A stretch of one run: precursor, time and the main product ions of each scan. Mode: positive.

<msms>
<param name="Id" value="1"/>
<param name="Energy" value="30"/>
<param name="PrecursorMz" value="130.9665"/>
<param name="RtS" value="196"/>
<peak_mz>69.6159 97.4259 60.9431 113.2719 64.4525 59.1806 66.5207 81.4984 61.1726</peak_mz>
<y>999 737 535 466 460 455 437 400 390</y>
</msms>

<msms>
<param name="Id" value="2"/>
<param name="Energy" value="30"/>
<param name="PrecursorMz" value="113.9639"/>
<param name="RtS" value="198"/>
<peak_mz>68.8414 97.4221 102.8721 97.4274 78.3098 109.1668 99.5229 59.8520 68.8381 90.0479 101.9030 84.4017</peak_mz>
<y>999 356 339 321 283 280 277 271 267 264 250 243</y>
</msms>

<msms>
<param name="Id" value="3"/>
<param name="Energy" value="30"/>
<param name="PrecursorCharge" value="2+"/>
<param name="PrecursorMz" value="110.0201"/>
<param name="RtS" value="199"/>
<peak_mz>156.0987 59.3961 75.9576 191.3300 113.0558 59.4086 106.6863</peak_mz>
<y>999 985 981 970 967 961 912</y>
</msms>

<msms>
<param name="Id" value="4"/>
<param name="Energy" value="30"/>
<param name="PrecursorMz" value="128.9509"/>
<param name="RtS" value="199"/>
<peak_mz>69.5564 97.4258 59.9348</peak_mz>
<y>999 821 613</y>
</msms>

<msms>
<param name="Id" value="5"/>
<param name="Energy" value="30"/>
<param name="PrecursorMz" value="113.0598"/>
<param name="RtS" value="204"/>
<peak_mz>73.5975 57.8847</peak_mz>
<y>999 881</y>
</msms>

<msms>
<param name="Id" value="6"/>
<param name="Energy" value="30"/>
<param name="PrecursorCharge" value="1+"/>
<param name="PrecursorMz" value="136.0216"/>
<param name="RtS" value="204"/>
<peak_mz>68.4137 97.4258 136.0216 68.4097 78.4673 89.7491 92.3601</peak_mz>
<y>999 515 506 442 241 226 221</y>
</msms>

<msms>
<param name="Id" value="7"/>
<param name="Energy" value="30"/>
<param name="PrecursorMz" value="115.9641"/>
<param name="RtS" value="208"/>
<peak_mz>81.0448 77.0255 61.8088 86.9746 79.2243 109.3390</peak_mz>
<y>999 985 915 894 877 836</y>
</msms>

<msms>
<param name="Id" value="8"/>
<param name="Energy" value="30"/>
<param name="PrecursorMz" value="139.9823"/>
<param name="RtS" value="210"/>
<peak_mz>116.9661 139.9827 80.9452 70.6092 67.1674</peak_mz>
<y>999 553 200 167 145</y>
</msms>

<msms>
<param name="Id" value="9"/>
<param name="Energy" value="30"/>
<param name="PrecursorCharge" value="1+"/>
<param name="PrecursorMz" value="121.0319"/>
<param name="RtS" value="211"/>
<peak_mz>60.4874 59.7177 104.7767 91.2355</peak_mz>
<y>999 867 832 819</y>
</msms>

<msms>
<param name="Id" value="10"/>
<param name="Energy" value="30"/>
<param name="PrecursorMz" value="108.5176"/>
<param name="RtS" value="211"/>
<peak_mz>70.5956 88.1186 51.9015 51.7335</peak_mz>
<y>999 907 844 793</y>
</msms>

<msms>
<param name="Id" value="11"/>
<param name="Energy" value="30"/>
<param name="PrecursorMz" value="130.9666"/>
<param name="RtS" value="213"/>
<peak_mz>88.0472 59.9243 93.7827 56.1907</peak_mz>
<y>999 837 734 717</y>
</msms>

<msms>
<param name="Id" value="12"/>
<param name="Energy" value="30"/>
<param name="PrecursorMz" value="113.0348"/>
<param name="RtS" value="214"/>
<peak_mz>80.4188 95.0626 107.6471 58.9292</peak_mz>
<y>999 924 917 894</y>
</msms>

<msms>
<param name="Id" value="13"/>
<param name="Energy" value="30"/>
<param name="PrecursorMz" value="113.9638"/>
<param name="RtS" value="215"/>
<peak_mz>88.8220 111.4428 70.8102 58.3737 68.9818</peak_mz>
<y>999 978 798 797 751</y>
</msms>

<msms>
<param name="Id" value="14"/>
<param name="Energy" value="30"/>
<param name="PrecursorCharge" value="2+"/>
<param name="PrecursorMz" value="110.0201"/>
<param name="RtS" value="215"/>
<peak_mz>134.8970 156.1876 157.9196 158.1382 179.4044 75.6881 177.6638 52.1544 73.9221</peak_mz>
<y>999 998 898 866 842 827 817 754 693</y>
</msms>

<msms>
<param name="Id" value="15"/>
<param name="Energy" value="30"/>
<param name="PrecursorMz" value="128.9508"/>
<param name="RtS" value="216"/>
<peak_mz>97.4244 69.5545 69.5576 83.2050 84.5860</peak_mz>
<y>999 790 617 602 565</y>
</msms>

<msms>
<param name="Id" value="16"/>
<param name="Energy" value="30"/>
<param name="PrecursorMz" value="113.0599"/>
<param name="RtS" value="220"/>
<peak_mz>70.7532 59.4594 76.7199</peak_mz>
<y>999 821 818</y>
</msms>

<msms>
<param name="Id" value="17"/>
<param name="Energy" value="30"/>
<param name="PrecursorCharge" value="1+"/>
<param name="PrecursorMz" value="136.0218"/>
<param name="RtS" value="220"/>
<peak_mz>68.4122 136.0219 97.4233 79.6379 64.7273 58.8522 81.8884 57.0998 83.0551</peak_mz>
<y>999 606 468 195 190 189 182 179 177</y>
</msms>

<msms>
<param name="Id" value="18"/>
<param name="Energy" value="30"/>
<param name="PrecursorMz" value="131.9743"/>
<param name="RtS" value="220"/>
<peak_mz>86.0965 72.9376 113.9637 50.0232 73.9903</peak_mz>
<y>999 670 627 614 463</y>
</msms>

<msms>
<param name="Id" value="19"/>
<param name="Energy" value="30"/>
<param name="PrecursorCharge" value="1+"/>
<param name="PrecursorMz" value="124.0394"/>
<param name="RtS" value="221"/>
<peak_mz>60.3619 90.9669 117.3315</peak_mz>
<y>999 999 982</y>
</msms>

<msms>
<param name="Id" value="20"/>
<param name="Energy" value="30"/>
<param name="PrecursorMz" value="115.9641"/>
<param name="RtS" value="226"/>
<peak_mz>70.5946 91.4172 73.5776 72.8442 84.0786 50.7008 52.7005</peak_mz>
<y>999 988 911 837 833 757 712</y>
</msms>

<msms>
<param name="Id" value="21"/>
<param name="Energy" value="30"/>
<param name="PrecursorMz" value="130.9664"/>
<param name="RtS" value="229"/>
<peak_mz>69.6165 97.4226 99.4385 91.6028</peak_mz>
<y>999 522 512 436</y>
</msms>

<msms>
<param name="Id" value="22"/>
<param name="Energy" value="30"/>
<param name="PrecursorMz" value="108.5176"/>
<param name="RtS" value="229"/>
<peak_mz>58.9183 97.0971 94.9066 101.9341</peak_mz>
<y>999 966 910 886</y>
</msms>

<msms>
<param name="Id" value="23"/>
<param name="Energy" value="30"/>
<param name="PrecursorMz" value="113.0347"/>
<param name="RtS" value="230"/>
<peak_mz>68.8268 68.8232 97.4230 105.7432 52.0466 93.4410 72.3854 62.3237 67.9273 83.3122 57.1719</peak_mz>
<y>999 882 751 487 479 448 416 414 407 401 400</y>
</msms>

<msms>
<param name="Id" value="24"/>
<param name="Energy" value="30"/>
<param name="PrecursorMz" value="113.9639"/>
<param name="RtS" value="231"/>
<peak_mz>68.1675 97.4267 73.3011 73.3788</peak_mz>
<y>999 331 157 138</y>
</msms>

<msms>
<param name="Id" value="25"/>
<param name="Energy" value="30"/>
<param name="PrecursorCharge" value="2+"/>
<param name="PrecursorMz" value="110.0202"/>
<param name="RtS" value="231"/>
<peak_mz>70.5975 183.7587 158.9771 63.0640 86.4901 78.0445</peak_mz>
<y>999 984 842 840 839 807</y>
</msms>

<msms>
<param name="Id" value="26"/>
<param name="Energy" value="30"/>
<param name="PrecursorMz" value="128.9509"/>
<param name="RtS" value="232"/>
<peak_mz>51.8789 58.8771</peak_mz>
<y>999 952</y>
</msms>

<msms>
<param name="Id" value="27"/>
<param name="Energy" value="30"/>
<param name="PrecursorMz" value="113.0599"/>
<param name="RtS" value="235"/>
<peak_mz>68.7254 97.4268 60.9970</peak_mz>
<y>999 379 245</y>
</msms>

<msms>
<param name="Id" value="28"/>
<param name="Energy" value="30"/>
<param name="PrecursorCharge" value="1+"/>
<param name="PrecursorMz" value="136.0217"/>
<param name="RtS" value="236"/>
<peak_mz>136.0213 97.4267 70.3304 86.8114 73.4902 56.3899 67.3289 53.3514 102.0340</peak_mz>
<y>999 601 512 488 390 388 378 370 342</y>
</msms>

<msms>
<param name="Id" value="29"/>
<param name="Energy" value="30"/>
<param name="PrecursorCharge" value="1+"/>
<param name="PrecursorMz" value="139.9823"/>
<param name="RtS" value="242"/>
<peak_mz>116.9659 139.9821 64.7851 71.8720 70.6067 62.0929 70.6252 64.8158</peak_mz>
<y>999 830 240 238 231 230 223 210</y>
</msms>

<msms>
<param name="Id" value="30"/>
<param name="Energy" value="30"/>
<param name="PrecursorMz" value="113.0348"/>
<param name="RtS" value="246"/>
<peak_mz>70.2600 72.7420 83.5970 71.5360</peak_mz>
<y>999 623 607 538</y>
</msms>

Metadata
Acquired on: Thermo Scientific Q Exactive Plus
Repository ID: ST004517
